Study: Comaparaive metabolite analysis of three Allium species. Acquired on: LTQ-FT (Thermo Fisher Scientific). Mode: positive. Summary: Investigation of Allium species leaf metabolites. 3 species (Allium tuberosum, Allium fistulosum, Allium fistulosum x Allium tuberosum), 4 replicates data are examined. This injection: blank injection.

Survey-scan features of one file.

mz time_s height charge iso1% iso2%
702.217 3222 2.5e5 - - -
704.213 3226 8.8e4 - - -
716.233 3230 1.3e5 1 51 -
379.039 3236 1.3e5 - - -
469.355 3236 8.1e4 1 27 -
939.293 3244 1.1e5 - - -
925.277 3246 1.5e5 - - -
866.269 3248 9.3e4 - - -
853.253 3248 5.7e4 - - -
378.036 3252 6.6e5 1 18 -
1123.685 3254 7.5e5 - - -
236.184 3254 1.6e5 - - -
235.181 3256 9.9e5 1 2 -
376.039 3256 8.0e5 - - -
940.291 3258 8.2e4 1 59 29
938.293 3260 1.6e5 - - -
380.034 3262 2.3e5 - - -
897.633 3262 6.8e4 - - -
865.273 3264 1.3e5 - - -
929.232 3264 8.3e4 1 79 -
1124.689 3266 5.2e5 - - -
851.257 3266 1.7e5 - - -
236.184 3266 1.4e5 - - -
855.211 3266 6.1e4 - - -
945.207 3268 7.2e4 - - -
924.277 3270 2.0e5 - - -
926.274 3272 1.1e5 1 61 -
864.273 3274 2.0e5 - - -
871.187 3274 7.0e4 1 75 -
380.033 3278 2.3e5 - - -
379.040 3278 8.6e4 - - -
946.208 3278 5.5e4 - - -
235.181 3280 1.1e6 - - -
642.214 3282 2.2e5 - - -
628.197 3284 4.3e5 1 36 31
852.254 3284 1.1e5 - - -
236.184 3286 1.4e5 - - -
850.257 3290 2.4e5 - - -
643.213 3290 7.0e4 1 16 -
376.038 3305 1.4e6 1 12 83
610.285 3305 1.2e6 - - -
609.272 3305 5.7e5 1 31 -
380.033 3305 4.9e5 - - -
540.614 3305 4.5e5 3 79 -
540.605 3305 1.4e5 3 67 -
811.407 3305 1.2e5 - - -
235.181 3308 8.4e5 1 1 -
236.184 3308 1.5e5 - - -
309.998 3309 4.3e5 - - -
308.001 3315 9.6e5 1 10 99
311.995 3315 3.5e5 1 10 11
553.263 3315 1.6e5 - - -
309.004 3315 1.1e5 - - -
1080.558 3315 6.7e4 - - -
308.002 3318 7.1e5 1 14 -
376.039 3318 2.4e5 - - -
311.995 3319 2.7e5 1 13 12
308.001 3322 7.0e5 - - -
235.181 3325 4.1e5 1 14 -
309.998 3328 7.2e5 - - -
311.996 3330 2.5e5 - - -
267.951 3332 6.1e4 1 11 -
308.002 3335 5.4e5 - - -
265.955 3335 6.1e4 - - -
235.181 3340 2.5e5 - - -
235.181 3343 3.4e5 - - -
610.296 3348 5.7e4 - - -
235.181 3353 2.9e5 - - -
309.005 3357 7.0e4 - - -
311.995 3367 3.1e5 - - -
309.004 3367 1.1e5 - - -
311.002 3367 1.1e5 - - -
265.954 3367 9.0e4 - - -
310.001 3367 6.5e4 - - -
235.181 3372 3.4e5 - - -
235.181 3379 3.3e5 1 1 -
311.001 3379 7.9e4 - - -
265.954 3379 7.2e4 - - -
308.001 3383 8.6e5 - - -
309.998 3383 7.1e5 - - -
810.434 3383 2.6e5 2 83 -
811.376 3383 1.1e5 1 10 -
810.451 3383 1.0e5 2 77 -
265.954 3383 8.6e4 - - -
376.039 3386 7.4e4 - - -
309.999 3391 6.1e5 - - -
235.181 3391 3.5e5 - - -
311.995 3391 2.4e5 - - -
311.996 3404 2.3e5 - - -
308.002 3410 5.4e5 - - -
